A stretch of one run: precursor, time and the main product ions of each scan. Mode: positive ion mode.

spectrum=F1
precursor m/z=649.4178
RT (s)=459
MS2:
103.0798: 136
115.0804: 169
117.0964: 323
131.0764: 1387
132.0791: 257
133.0907: 136
157.1276: 131
175.1422: 189
189.1151: 139
335.2570: 377
336.2626: 202
584.3851: 169
613.4091: 1365
613.9077: 1082
614.4117: 569
645.8840: 164
646.4343: 130
646.4827: 185
647.4135: 221
649.4172: 10000
//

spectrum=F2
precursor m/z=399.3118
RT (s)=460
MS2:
109.1085: 458
121.1096: 431
135.1246: 427
137.0654: 345
163.1544: 463
203.1859: 367
337.2047: 1578
399.3099: 10000
//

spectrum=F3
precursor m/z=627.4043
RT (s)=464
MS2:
99.0866: 103
103.0457: 138
115.0814: 119
117.0971: 245
119.0756: 60
131.0764: 106
157.1083: 147
175.1373: 309
205.1104: 81
233.1768: 118
313.1976: 80
317.1865: 96
331.2163: 53
335.1872: 141
361.1865: 130
371.2417: 72
389.2518: 64
419.2252: 114
447.2944: 88
477.2668: 96
535.3096: 105
591.3936: 143
592.4063: 58
593.3538: 87
598.3994: 176
598.9028: 163
627.4026: 10000
//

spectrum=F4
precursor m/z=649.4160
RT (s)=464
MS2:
103.0464: 108
115.0823: 74
117.0969: 307
131.0759: 153
157.1096: 124
157.1252: 106
163.1034: 86
175.1392: 272
215.1534: 75
233.1780: 189
255.1611: 140
313.2015: 118
331.2142: 97
335.2586: 856
336.2639: 122
347.1663: 159
389.2557: 94
405.2133: 173
429.2829: 67
447.2942: 83
463.2545: 98
471.3803: 90
521.2926: 116
579.3340: 140
603.4102: 70
613.4080: 165
613.9050: 80
620.4107: 273
620.9168: 166
621.4230: 190
637.3796: 149
646.3915: 93
646.4715: 163
647.3917: 101
647.4526: 128
649.4170: 10000
//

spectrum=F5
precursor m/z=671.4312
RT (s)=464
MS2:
87.0519: 94
117.0958: 466
131.0764: 191
133.0918: 125
157.1087: 124
157.1274: 110
158.0806: 81
175.1377: 137
233.1799: 112
235.1232: 81
255.1597: 126
275.1137: 79
279.2323: 95
313.2005: 107
331.2192: 99
333.1556: 132
348.2914: 241
389.2524: 174
391.1900: 127
392.2011: 95
447.2967: 147
449.2386: 142
507.2727: 119
508.2728: 75
565.3204: 125
623.3586: 109
624.3618: 110
635.4010: 107
635.8920: 137
642.4196: 163
642.9325: 169
668.3957: 102
668.4537: 87
669.4209: 103
671.4296: 10000
//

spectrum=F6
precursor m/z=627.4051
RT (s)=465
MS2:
81.0395: 78
103.0460: 105
108.0922: 68
117.0986: 286
131.0780: 61
157.1094: 92
175.1364: 177
186.1310: 100
233.1781: 162
245.1009: 57
255.1621: 71
303.1468: 93
313.2052: 116
317.1783: 59
331.2138: 72
335.1921: 92
361.1850: 114
362.1935: 64
389.2556: 98
419.2264: 237
447.2954: 59
477.2677: 149
535.3093: 159
591.3935: 86
591.8948: 75
593.3514: 184
594.3542: 66
598.4047: 264
598.9056: 118
599.4061: 79
599.9088: 66
627.4041: 10000
//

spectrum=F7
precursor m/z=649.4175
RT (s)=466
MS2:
87.0519: 143
99.0854: 139
103.0441: 106
117.0970: 513
131.0754: 181
157.1095: 124
165.0966: 98
175.1388: 347
186.1304: 153
191.0980: 139
233.1799: 169
289.1300: 111
313.2046: 84
331.2138: 102
335.2581: 812
336.2618: 155
347.1693: 187
389.2538: 187
405.2150: 240
447.2960: 87
463.2517: 165
471.3810: 446
472.3868: 148
521.2971: 121
579.3413: 247
613.3799: 179
620.4114: 293
620.9121: 131
621.4125: 122
637.3890: 136
646.4089: 92
646.4699: 241
647.4186: 183
649.4170: 10000
//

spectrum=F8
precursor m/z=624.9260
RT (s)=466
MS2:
99.0864: 1909
103.0443: 1827
115.0803: 2500
117.0975: 10000
131.0764: 1169
147.0740: 2460
147.1202: 1626
157.1085: 1747
157.1299: 3091
175.1392: 4973
233.1807: 4141
331.2150: 2676
335.2627: 1237
361.1885: 4033
389.2449: 1626
419.2293: 5645
447.2871: 1613
477.2673: 3845
478.2735: 1868
535.3132: 2568
536.3152: 1331
563.3720: 1384
591.3854: 3025
593.3553: 3562
594.3591: 1304
598.4003: 5161
598.9004: 4248
599.4035: 2542
621.4200: 4436
621.9125: 2070
622.0336: 7944
622.4469: 1760
623.0272: 1707
//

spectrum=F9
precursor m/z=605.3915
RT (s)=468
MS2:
99.0876: 62
103.0449: 98
117.0976: 296
131.0786: 67
151.1179: 64
157.1160: 95
161.0861: 53
165.0968: 431
175.1393: 183
233.1817: 103
255.1626: 61
299.1466: 58
317.1655: 58
331.2098: 65
375.1989: 111
389.2448: 104
433.2467: 164
447.2984: 85
471.3376: 65
491.2897: 129
547.3629: 92
549.3243: 200
569.3855: 109
570.3859: 62
576.3859: 266
576.8975: 126
598.0386: 52
602.0473: 54
602.3864: 53
603.4150: 128
605.3907: 10000
//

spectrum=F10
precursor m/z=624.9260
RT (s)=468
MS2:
103.0460: 2949
108.0947: 1436
117.0966: 3896
131.0767: 2822
175.1383: 3611
186.1256: 1483
189.1169: 1356
233.1790: 3013
255.1600: 1593
295.2671: 1404
313.2015: 1436
361.1878: 1246
362.1976: 1278
389.2534: 1625
390.2610: 1309
419.2293: 3611
429.2910: 1340
430.2916: 1246
477.2789: 2524
535.3158: 2886
540.0040: 2302
591.3933: 2350
593.3497: 2617
598.3951: 5283
598.9026: 1467
599.4049: 1467
621.4182: 4985
621.9183: 4021
622.0287: 10000
622.4075: 2445
623.0359: 1656
623.4002: 1436
//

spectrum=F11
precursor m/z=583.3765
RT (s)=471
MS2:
99.0899: 85
117.0620: 73
117.0979: 208
131.0770: 100
135.1226: 70
145.0920: 87
157.1067: 71
175.1381: 135
313.1649: 109
313.2054: 146
331.1684: 87
371.2428: 106
389.2195: 289
389.2504: 182
447.2598: 234
487.3249: 77
505.2933: 126
506.3088: 84
545.3672: 82
547.8637: 77
554.3729: 400
554.8746: 290
583.3764: 10000
//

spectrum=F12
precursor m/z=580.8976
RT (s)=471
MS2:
115.0820: 2656
117.0614: 2028
117.0975: 4302
161.1392: 1381
175.1405: 3303
186.1284: 2656
223.1317: 2238
233.1751: 2971
291.2246: 1346
313.2011: 1906
331.1705: 2517
389.2109: 1783
389.2556: 4143
447.2613: 2866
448.2599: 1451
505.3004: 3008
545.3663: 2115
547.3680: 1906
554.3736: 10000
554.8759: 4038
563.3373: 2920
577.7043: 1556
577.8998: 1521
//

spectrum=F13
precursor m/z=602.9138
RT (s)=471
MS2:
103.0445: 6396
117.0974: 8633
175.1408: 3013
220.9383: 2610
233.1826: 3323
375.1978: 2795
473.3766: 2703
542.6859: 4441
549.3201: 3479
576.3915: 5312
576.8871: 4722
599.4089: 2391
599.9069: 10000
601.3687: 3074
//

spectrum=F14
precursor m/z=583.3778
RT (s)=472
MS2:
117.0611: 169
117.0983: 202
145.0906: 68
157.1278: 84
175.1386: 217
186.1273: 70
233.1770: 95
301.1547: 85
313.2009: 138
331.1796: 66
331.2128: 199
371.2361: 73
389.2184: 248
414.3516: 70
429.2877: 62
447.2553: 317
487.3137: 63
505.3000: 79
545.3727: 93
547.3648: 93
554.3730: 520
554.8802: 235
555.3773: 101
563.3484: 166
581.3866: 67
583.3759: 10000
//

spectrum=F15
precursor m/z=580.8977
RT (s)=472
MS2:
117.0614: 2646
117.0978: 6367
175.1023: 1614
175.1383: 5933
186.1248: 2136
233.1771: 1279
331.2120: 1323
389.2271: 2544
390.2245: 1570
447.2615: 3430
505.2864: 1323
506.3048: 1235
547.3673: 1642
554.3715: 10000
554.8860: 3547
563.3344: 2441
579.3452: 1105
//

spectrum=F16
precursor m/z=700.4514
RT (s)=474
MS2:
59.0571: 83
81.0414: 109
87.0525: 149
99.0877: 150
103.0450: 167
117.0975: 586
131.0758: 158
133.0945: 90
157.1112: 109
157.1279: 167
158.0794: 140
175.1379: 355
186.1293: 210
207.1289: 101
233.1809: 258
255.1613: 98
275.1132: 82
313.2004: 107
333.1481: 122
371.2348: 96
389.2529: 211
391.1929: 185
447.2896: 167
449.2393: 107
507.2790: 160
565.3279: 118
566.3227: 100
664.4172: 93
671.4500: 195
671.9542: 85
672.4450: 122
681.4064: 184
697.4263: 90
700.4500: 10000
//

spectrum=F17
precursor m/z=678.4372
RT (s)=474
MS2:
81.0364: 72
103.0426: 94
108.0910: 97
115.0852: 76
117.0965: 439
131.0768: 345
137.1147: 112
157.1073: 177
175.1367: 431
215.1654: 73
233.1768: 176
347.1719: 87
389.2576: 137
405.2113: 81
447.2949: 91
463.2523: 82
521.2902: 97
579.3340: 156
637.3729: 105
638.3862: 107
642.4228: 367
642.9280: 114
643.4319: 123
649.4297: 127
649.9423: 87
674.9202: 103
675.4630: 99
676.4420: 100
676.7548: 104
676.8987: 95
678.4367: 10000
//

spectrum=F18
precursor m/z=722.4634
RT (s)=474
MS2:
87.0526: 104
99.0869: 230
103.0451: 284
115.0813: 222
117.0979: 673
131.0766: 188
133.0927: 85
157.1084: 268
157.1279: 216
175.1378: 376
180.0938: 109
186.1295: 130
215.1504: 188
233.1803: 296
255.1622: 194
313.1982: 105
319.1435: 121
331.2121: 116
371.2420: 153
377.1801: 135
389.2554: 249
435.2226: 220
447.2980: 121
493.2651: 134
551.3096: 98
563.3701: 100
609.3492: 122
667.3827: 172
668.3935: 108
686.4234: 143
686.9203: 102
689.4278: 91
693.4661: 198
693.9694: 129
719.4986: 207
722.4633: 10000
//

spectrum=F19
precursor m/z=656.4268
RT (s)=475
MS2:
81.0360: 87
87.0523: 106
99.0886: 119
103.0446: 161
108.0923: 101
115.0842: 131
117.0976: 475
131.0768: 228
157.1106: 124
175.1387: 331
177.1171: 88
233.1751: 189
255.1579: 106
313.2053: 132
361.1866: 133
389.2514: 138
419.2303: 73
447.2916: 111
477.2678: 185
487.3279: 84
535.3099: 109
620.4089: 323
620.9119: 247
621.4133: 174
627.4278: 121
651.3889: 95
652.4023: 84
653.3901: 84
656.4231: 10000
//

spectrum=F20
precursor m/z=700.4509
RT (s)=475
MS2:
59.0600: 79
87.0513: 118
99.0852: 206
103.0458: 132
108.0919: 65
115.0842: 65
117.0970: 386
131.0741: 148
133.0921: 88
157.1092: 167
175.1384: 446
176.1405: 75
177.1124: 66
186.1278: 253
233.1822: 134
235.1223: 118
255.1626: 105
291.2227: 66
313.1992: 214
331.2127: 182
333.1509: 120
389.2535: 172
391.1951: 163
447.2948: 106
449.2398: 158
507.2780: 140
565.3236: 147
623.3521: 132
664.4393: 77
671.4498: 248
671.9496: 222
681.4032: 201
682.4095: 120
698.4084: 75
700.4500: 10000
//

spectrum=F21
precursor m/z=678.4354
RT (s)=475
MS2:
81.0401: 82
87.0503: 85
99.0876: 85
103.0460: 166
108.0953: 68
115.0804: 98
117.0972: 426
131.0758: 223
147.0693: 66
157.1068: 78
157.1269: 126
175.1373: 326
186.1276: 121
233.1786: 158
313.2044: 90
331.2104: 62
347.1670: 164
371.2399: 143
389.2488: 187
405.2113: 190
447.2949: 149
463.2508: 125
521.2966: 109
545.3658: 75
563.3773: 75
579.3365: 78
580.3480: 65
637.3805: 221
642.9286: 124
649.4292: 204
649.9391: 129
661.4437: 70
675.4321: 122
678.4368: 10000
//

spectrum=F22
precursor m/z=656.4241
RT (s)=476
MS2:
81.0406: 66
87.0515: 87
99.0866: 71
103.0446: 73
108.0925: 83
115.0802: 81
117.0969: 352
131.0759: 102
147.0708: 87
157.1064: 110
157.1301: 79
175.1390: 188
176.1399: 61
186.1288: 99
233.1790: 195
255.1594: 63
313.2001: 100
331.2098: 121
361.1868: 117
389.2534: 173
419.2297: 156
447.2778: 67
477.2708: 85
505.3271: 69
535.3107: 150
593.3530: 206
620.4145: 100
620.9039: 100
627.4146: 152
627.9225: 66
651.3929: 132
656.4231: 10000
//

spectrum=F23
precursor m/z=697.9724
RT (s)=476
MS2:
99.0870: 1536
103.0456: 2500
108.0916: 1217
115.0806: 1096
117.0957: 5942
131.0760: 1503
147.0709: 1053
157.1059: 2773
157.1272: 2620
175.1387: 7412
186.1291: 3804
215.1485: 1426
233.1767: 4155
313.2023: 2051
331.2111: 1173
333.1543: 2368
389.2547: 3015
391.1972: 1633
447.2961: 1897
449.2372: 2808
507.2797: 1798
508.2831: 1294
565.3187: 2172
623.3595: 2183
664.4444: 1809
664.9144: 1754
671.4447: 2335
671.9502: 1688
681.4036: 2445
682.4041: 1327
693.9620: 3115
694.4615: 10000
694.9597: 4846
695.4605: 2598
695.9738: 1140
//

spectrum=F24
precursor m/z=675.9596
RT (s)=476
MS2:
87.0511: 2571
99.0867: 1635
103.0452: 2468
115.0819: 1748
117.0973: 10000
131.0760: 1829
157.1101: 2377
175.1367: 6265
186.1276: 1532
191.0991: 1394
233.1798: 3440
249.1406: 1337
255.1592: 1349
289.1257: 1611
313.2041: 3074
347.1740: 2515
371.2456: 1360
389.2497: 2583
405.2138: 3132
447.2951: 2091
463.2546: 2080
521.2971: 2480
522.3000: 1646
579.3373: 3108
637.3781: 2091
642.4260: 1543
642.9244: 1726
649.4355: 3909
649.9409: 1920
650.4439: 1417
672.4501: 4629
672.9519: 2206
673.4324: 1543
//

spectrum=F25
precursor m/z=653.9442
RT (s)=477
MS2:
87.0518: 3313
99.0865: 1749
101.1034: 1416
103.0454: 4719
108.0911: 3511
115.0787: 2578
117.0968: 10000
118.1012: 1576
131.0764: 1669
157.1105: 1484
157.1275: 2566
175.1363: 7700
205.1120: 2118
233.1778: 4407
263.1465: 1531
303.1441: 2462
313.2001: 2646
331.2148: 1692
361.1831: 3787
371.2432: 2590
389.2501: 2634
419.2275: 4004
447.2979: 1622
477.2723: 2659
535.3142: 2059
563.3721: 1416
593.3533: 3027
620.3998: 2106
627.4163: 3787
627.9248: 2646
628.4300: 2095
650.4308: 4038
650.9235: 1622
651.3889: 5625
652.3878: 2106
//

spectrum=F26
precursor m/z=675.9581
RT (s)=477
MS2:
99.0872: 1058
103.0458: 2698
115.0827: 1641
117.0964: 10000
131.0762: 1704
133.0928: 1079
157.1087: 2551
175.1382: 6372
186.1267: 1809
233.1790: 2815
255.1607: 1831
289.1252: 1132
291.2187: 2455
313.2003: 2106
331.2148: 1217
347.1719: 2625
371.2378: 1206
389.2470: 2010
405.2100: 1788
447.2939: 1027
463.2481: 1809
521.2967: 1661
579.3391: 3862
621.4161: 1037
637.3778: 1904
638.3810: 1460
649.4362: 1799
649.9315: 2360
671.9516: 1926
672.4484: 5576
672.9476: 1407
673.4542: 2010
674.4044: 1577
//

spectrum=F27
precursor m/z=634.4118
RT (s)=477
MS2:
87.0517: 205
99.0886: 187
103.0447: 164
117.0973: 427
131.0755: 208
157.1276: 141
172.0858: 82
175.1372: 346
186.1290: 91
191.1358: 74
233.1808: 180
313.1985: 183
317.1566: 91
331.2104: 83
337.2363: 81
353.2346: 114
375.2067: 176
389.2539: 136
433.2445: 147
447.2938: 73
487.3202: 82
491.2852: 156
549.3269: 137
598.3943: 215
598.8978: 130
605.4136: 228
605.9033: 140
606.4055: 99
607.3668: 165
631.4250: 107
631.4528: 124
632.4119: 93
634.4102: 10000
//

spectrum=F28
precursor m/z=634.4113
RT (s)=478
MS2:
103.0454: 316
108.0920: 75
115.0818: 80
117.0971: 408
157.1088: 79
157.1253: 89
161.0848: 89
175.1370: 279
176.1406: 68
233.1801: 93
291.2224: 71
299.1477: 68
313.2005: 96
317.1593: 96
331.2169: 104
375.2039: 240
376.2043: 61
389.2572: 136
433.2428: 153
447.2971: 116
491.2884: 155
492.2867: 63
505.3337: 77
549.3243: 151
598.3996: 70
598.8928: 72
599.4072: 67
605.4039: 234
605.9095: 158
606.4151: 59
607.3640: 110
631.4109: 74
631.4581: 89
634.4113: 10000
//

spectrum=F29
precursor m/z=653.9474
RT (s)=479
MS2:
81.0379: 1516
87.0524: 2140
99.0877: 4622
103.0447: 4324
115.0831: 1411
117.0969: 9854
133.0919: 1649
147.0715: 2676
157.1047: 1545
175.1379: 10000
186.1290: 3877
205.1115: 2347
215.1495: 1516
233.1778: 4739
255.1577: 1575
285.1339: 1976
313.2034: 3745
314.2034: 1396
331.2083: 2705
361.1881: 3730
389.2480: 3240
419.2248: 4829
420.2370: 1664
447.3004: 3240
477.2669: 4709
505.3396: 1902
535.3125: 2273
593.3508: 4236
627.4227: 3818
627.9232: 3015
650.3834: 1531
650.4384: 6626
650.9396: 2778
651.3931: 3357
652.3817: 2407
//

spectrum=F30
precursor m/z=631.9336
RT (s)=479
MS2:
87.0505: 1653
99.0868: 2527
103.0445: 2479
117.0977: 10000
131.0755: 1641
157.1093: 1346
157.1262: 2396
161.0842: 1771
175.1377: 4688
176.1413: 1370
186.1295: 2302
219.1281: 1440
233.1771: 3909
255.1590: 1276
291.2226: 1559
313.2058: 1428
317.1659: 2279
331.2140: 2219
353.2233: 1287
371.2440: 1700
375.2000: 3130
389.2536: 1865
433.2409: 3201
434.2527: 1370
447.2900: 2255
487.3219: 1617
491.2839: 2479
505.3240: 1251
549.3237: 4309
605.4064: 4001
605.9141: 3057
606.4109: 1559
607.3699: 3542
628.4188: 3176
628.9315: 1204
630.3985: 1641
//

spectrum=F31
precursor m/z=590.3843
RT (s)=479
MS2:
117.0989: 414
121.1083: 214
131.0768: 651
157.1076: 227
175.1397: 239
331.2139: 254
389.2599: 318
403.2333: 227
447.2941: 325
505.3266: 375
532.6852: 210
533.0139: 264
554.3747: 3279
554.8781: 2401
555.3770: 1087
587.3569: 237
587.3967: 251
588.3921: 217
590.3838: 10000
//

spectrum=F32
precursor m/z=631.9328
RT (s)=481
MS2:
87.0501: 1626
99.0878: 1555
103.0438: 5391
108.0944: 1997
115.0832: 2102
117.0965: 6836
131.0744: 2456
157.1084: 1873
157.1267: 2686
161.0868: 4028
175.1392: 7192
233.1783: 4028
299.1533: 2050
317.1577: 2262
331.2183: 2120
371.2388: 3074
375.2032: 6147
389.2540: 3569
433.2429: 3691
434.2555: 1731
447.2993: 2173
491.2903: 3640
549.3229: 3232
583.3967: 1962
605.4160: 4470
605.9172: 2651
606.4098: 1731
607.3681: 3853
608.3602: 1785
628.4213: 10000
628.9271: 4028
629.4144: 1766
//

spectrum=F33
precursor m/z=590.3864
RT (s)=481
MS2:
95.0911: 333
117.0961: 412
131.0762: 831
175.1358: 330
189.1174: 280
371.2481: 310
461.2807: 280
532.6920: 409
533.3582: 330
554.3773: 3171
554.8729: 2639
555.3745: 1127
587.3441: 402
590.3840: 10000
//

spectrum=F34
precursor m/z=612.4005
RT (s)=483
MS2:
87.0511: 79
99.0870: 94
117.0581: 131
117.0982: 340
131.0772: 72
157.1249: 75
175.1399: 364
184.0778: 80
273.1668: 73
279.2365: 130
291.2108: 72
313.1635: 94
313.1998: 253
331.1747: 128
371.2437: 77
389.2168: 208
389.2579: 87
390.2218: 93
429.2766: 80
447.2648: 167
505.3001: 183
552.3641: 79
563.3364: 110
576.3835: 80
583.3911: 395
583.8976: 257
584.3978: 169
603.4182: 74
610.3720: 80
612.3982: 10000
//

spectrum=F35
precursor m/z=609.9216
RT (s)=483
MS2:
87.0517: 1438
99.0861: 3228
104.1121: 1385
115.0805: 2703
117.0588: 2930
117.0964: 7192
175.1386: 6123
186.1156: 1509
233.1803: 2876
255.1606: 2035
291.2215: 1578
313.1634: 1526
313.2025: 2561
331.2133: 2123
335.2215: 1351
389.2194: 4246
447.2655: 2316
505.3013: 3281
506.2963: 1578
545.3670: 1404
552.6933: 1456
563.3416: 2930
583.3942: 10000
583.8903: 5474
584.4018: 2316
606.4155: 3071
606.7203: 2720
606.9240: 1685
607.0512: 2791
607.4013: 2421
608.3636: 2087
//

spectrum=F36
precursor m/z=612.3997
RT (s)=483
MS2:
87.0538: 67
99.0871: 67
103.0452: 77
115.0828: 88
117.0615: 226
117.0980: 282
131.0766: 148
137.1380: 62
157.1079: 118
175.1351: 280
233.1786: 146
255.1638: 65
273.1768: 67
331.1773: 133
371.2095: 66
371.2433: 96
389.2179: 204
389.2582: 165
390.2499: 70
429.2855: 82
447.2646: 249
505.3038: 152
545.3709: 67
563.3391: 190
564.3332: 74
576.3853: 62
583.3951: 520
583.8977: 428
584.3918: 82
612.3987: 10000
//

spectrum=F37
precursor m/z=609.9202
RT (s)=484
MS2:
99.0870: 2666
117.0620: 8125
117.0969: 9897
157.1076: 2229
175.1048: 2208
175.1400: 7021
186.1133: 2063
233.1816: 3291
255.1620: 2271
277.2143: 1666
331.1752: 2625
331.2162: 3584
389.2211: 2917
447.2543: 5581
471.3810: 2042
505.3067: 4751
563.3402: 4895
576.3890: 1813
577.3946: 1792
583.3989: 10000
583.8955: 6147
584.3947: 2542
606.4110: 5708
606.7229: 2020
606.9151: 2771
607.3705: 2729
607.4670: 1625
//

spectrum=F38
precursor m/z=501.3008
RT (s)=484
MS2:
498.3676: 425
499.3418: 10000
501.2992: 7510
//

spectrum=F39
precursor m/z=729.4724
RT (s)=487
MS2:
87.0512: 185
99.0858: 77
101.1025: 98
103.0465: 156
115.0827: 112
117.0976: 693
118.1012: 104
131.0767: 140
133.0902: 99
157.1090: 216
158.0807: 135
175.1386: 384
186.1279: 150
233.1778: 284
255.1627: 169
304.2656: 90
313.2001: 224
331.2108: 202
333.1591: 152
371.2447: 128
389.2554: 188
391.1968: 239
429.2805: 131
447.2958: 308
449.2389: 243
505.3383: 119
507.2833: 187
565.3194: 133
603.4136: 85
623.3580: 175
681.4138: 172
700.4708: 108
700.9803: 92
727.4901: 160
729.4709: 10000
//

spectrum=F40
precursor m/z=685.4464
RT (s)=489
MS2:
81.0390: 87
87.0508: 156
99.0857: 81
103.0457: 73
108.0915: 67
115.0822: 89
117.0964: 389
157.1113: 147
157.1274: 157
175.1378: 298
186.1300: 161
205.1118: 142
233.1804: 178
291.2187: 80
303.1461: 84
313.2013: 120
331.2123: 91
361.1866: 166
371.2454: 66
389.2538: 225
419.2289: 152
447.2971: 104
477.2668: 243
505.3398: 71
535.3140: 166
536.3173: 100
563.3842: 94
593.3510: 219
651.3932: 149
652.3925: 76
656.4487: 162
656.9431: 122
683.4818: 69
685.4464: 10000
//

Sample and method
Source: Mus musculus
Instrument: impact
Preparation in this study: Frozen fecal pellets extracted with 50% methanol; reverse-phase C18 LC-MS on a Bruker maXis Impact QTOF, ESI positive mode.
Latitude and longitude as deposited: 32.84 N, 117.26 W
Treatment: Trypanosoma cruzi infection (CL+Luc)
Infection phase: post
Extract: 50% methanol
Material: feces
Health: Chagas disease (infected)
Time: day 7 post-infection
Method: LC-MS C18 positive ESI, maXis Impact
MassIVE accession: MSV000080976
